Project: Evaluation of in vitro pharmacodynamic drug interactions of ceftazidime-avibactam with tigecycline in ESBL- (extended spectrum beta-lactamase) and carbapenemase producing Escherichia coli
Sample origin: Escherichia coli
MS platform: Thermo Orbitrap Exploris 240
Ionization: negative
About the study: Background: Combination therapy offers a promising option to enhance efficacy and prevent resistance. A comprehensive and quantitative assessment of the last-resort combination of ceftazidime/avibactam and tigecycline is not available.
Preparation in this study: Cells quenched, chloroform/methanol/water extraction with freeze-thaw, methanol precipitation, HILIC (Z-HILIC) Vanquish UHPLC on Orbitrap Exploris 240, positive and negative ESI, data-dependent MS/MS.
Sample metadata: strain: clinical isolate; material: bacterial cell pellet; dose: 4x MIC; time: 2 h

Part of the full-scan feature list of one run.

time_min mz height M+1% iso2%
2.16 124.9916 4.7e5 - -
2.16 355.1881 8.1e4 - -
2.17 61.0182 2.1e6 - -
2.17 390.1809 3.9e5 21 31
2.17 354.2041 3.7e5 20 -
2.19 136.8634 3.0e5 - -
2.19 165.0229 1.1e5 - -
2.20 65.0146 3.2e5 - -
2.21 167.8369 7.0e5 - -
2.21 248.0803 8.1e4 25 -
2.22 115.0402 7.5e5 8 -
2.23 126.9531 7.8e5 - -
2.23 263.1403 9.6e4 19 -
2.27 65.0146 7.8e5 - -
2.30 231.9459 1.9e5 - -
2.30 233.9437 1.1e5 - -
2.31 197.0431 2.0e5 - -
2.32 134.0474 1.3e6 5 3
2.32 131.0715 3.3e5 7 -
2.32 233.1046 1.3e5 - -
2.34 141.0171 1.3e6 - -
2.34 134.8948 2.6e5 - -
2.34 109.0409 2.2e5 - -
2.34 107.0364 1.3e5 - -
2.34 132.0569 1.2e5 - -
2.34 145.0521 1.2e5 - -
2.34 124.0518 1.1e5 - -
2.34 120.0569 1.0e5 - -
2.34 157.0522 7.9e4 - -
2.34 171.0680 7.8e4 - -
2.35 61.0181 2.2e6 - -
2.36 136.8633 2.9e5 - -
2.38 243.1716 5.5e5 13 -
2.39 435.1560 1.2e5 19 -
2.41 141.0171 1.3e6 - -
2.41 302.0664 1.1e6 - -
2.41 372.1605 1.5e5 - -
2.41 408.1373 9.4e4 22 43
2.43 326.1110 7.2e5 14 -
2.43 266.0897 2.7e5 10 -
2.43 312.0952 9.2e4 - -
2.44 329.0855 4.8e5 9 -
2.44 304.0635 3.4e5 11 -
2.44 303.0697 1.2e5 - -
2.45 61.0182 2.1e6 - -
2.45 82.9542 1.9e5 - -
2.46 106.0412 8.7e5 5 -
2.47 192.0529 1.4e5 9 -
2.48 61.0182 2.1e6 - -
2.49 141.0171 1.4e6 - -
2.49 135.0314 6.5e5 - -
2.51 410.1495 7.8e4 24 30
2.52 61.0181 2.2e6 - -
2.53 133.9919 9.8e5 4 4
2.53 374.1728 1.4e5 26 -
2.53 437.1684 8.3e4 21 -
2.56 167.8369 4.7e5 - -
2.58 170.8335 1.0e5 - -
2.59 136.8633 2.4e5 - -
2.60 264.0298 7.2e5 7 4
2.61 61.0182 2.1e6 - -
2.62 106.0412 9.3e5 - -
2.62 194.9061 1.9e5 - -
2.62 171.8321 1.5e5 - -
2.63 61.0182 2.1e6 - -
2.63 136.8634 2.2e5 - -
2.63 60.0181 1.1e5 - -
2.64 94.9951 1.9e5 - -
2.65 146.9661 7.4e5 - -
2.65 121.0297 2.4e5 - -
2.66 135.0314 1.4e6 - -
2.67 202.1087 9.7e4 - -
2.69 171.0679 1.5e5 - -
2.69 224.8037 1.2e5 - -
2.69 186.0788 1.1e5 - -
2.69 226.8016 7.7e4 - -
2.70 132.8680 1.1e6 - -
2.70 99.0089 1.4e5 - -
2.71 136.8634 2.4e5 - -
2.74 61.0182 2.2e6 - -
2.74 132.8680 1.0e6 - -
2.74 377.1686 1.1e5 13 -
2.75 121.0297 1.0e6 - -
2.75 403.1842 1.0e6 16 2
2.76 379.1015 2.7e5 17 -
2.76 378.1622 2.2e5 20 -
2.77 340.1883 1.6e6 17 -
2.77 376.1652 7.5e5 - -
2.77 171.0082 1.5e5 - -
2.77 232.9299 1.0e5 - -
2.78 136.0284 1.3e5 - -
2.78 179.0384 1.2e5 - -
2.79 73.0296 1.1e6 - -
2.79 293.0520 6.1e5 10 -
2.81 217.0345 1.7e5 8 -
2.81 282.0395 8.6e4 - -
2.81 235.9830 8.2e4 - -
2.81 299.1152 8.0e4 22 -
2.82 309.0259 2.7e5 12 11
2.82 192.9900 1.2e5 - -
